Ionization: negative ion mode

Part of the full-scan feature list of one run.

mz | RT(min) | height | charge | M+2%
558.037 | 2.87 | 8.6e1 | - | -
416.084 | 2.87 | 6.1e1 | - | -
315.071 | 2.88 | 1.5e2 | - | -
549.011 | 2.88 | 5.9e1 | - | -
315.067 | 2.88 | 1.2e2 | - | -
432.096 | 2.93 | 1.6e2 | - | -
568.076 | 2.95 | 5.8e1 | - | -
727.186 | 2.97 | 2.0e2 | 1 | -
513.167 | 2.97 | 6.0e1 | - | -
387.054 | 2.98 | 1.1e3 | - | -
388.051 | 2.98 | 8.6e2 | 1 | -
484.972 | 2.98 | 1.6e2 | - | -
795.097 | 2.98 | 6.8e1 | - | -
797.088 | 2.98 | 5.6e1 | - | -
372.041 | 3.12 | 1.0e2 | - | -
422.039 | 3.13 | 1.5e3 | 1 | 9
894.004 | 3.13 | 1.3e2 | - | -
865.054 | 3.13 | 7.8e1 | - | -
421.047 | 3.14 | 1.5e3 | - | -
436.035 | 3.14 | 7.0e2 | - | -
518.955 | 3.14 | 2.0e2 | 1 | -
438.036 | 3.14 | 1.3e2 | - | -
508.092 | 3.15 | 5.2e2 | 1 | 17
1013.230 | 3.15 | 5.5e1 | 1 | -
323.125 | 3.16 | 1.1e3 | - | -
324.134 | 3.16 | 2.1e2 | 1 | -
372.038 | 3.20 | 8.3e1 | - | -
494.077 | 3.20 | 9.0e1 | - | -
285.058 | 3.21 | 2.8e2 | - | -
161.079 | 3.22 | 7.9e1 | - | -
137.017 | 3.24 | 1.4e2 | - | -
135.044 | 3.24 | 5.7e1 | - | -
203.078 | 3.24 | 5.3e1 | - | -
371.099 | 3.26 | 6.0e1 | - | -
209.043 | 3.27 | 6.2e1 | - | -
475.140 | 3.28 | 6.6e1 | - | -
486.043 | 3.29 | 1.3e2 | - | -
137.008 | 3.29 | 5.8e1 | - | -
372.039 | 3.30 | 7.2e1 | - | -
551.171 | 3.31 | 2.7e2 | - | -
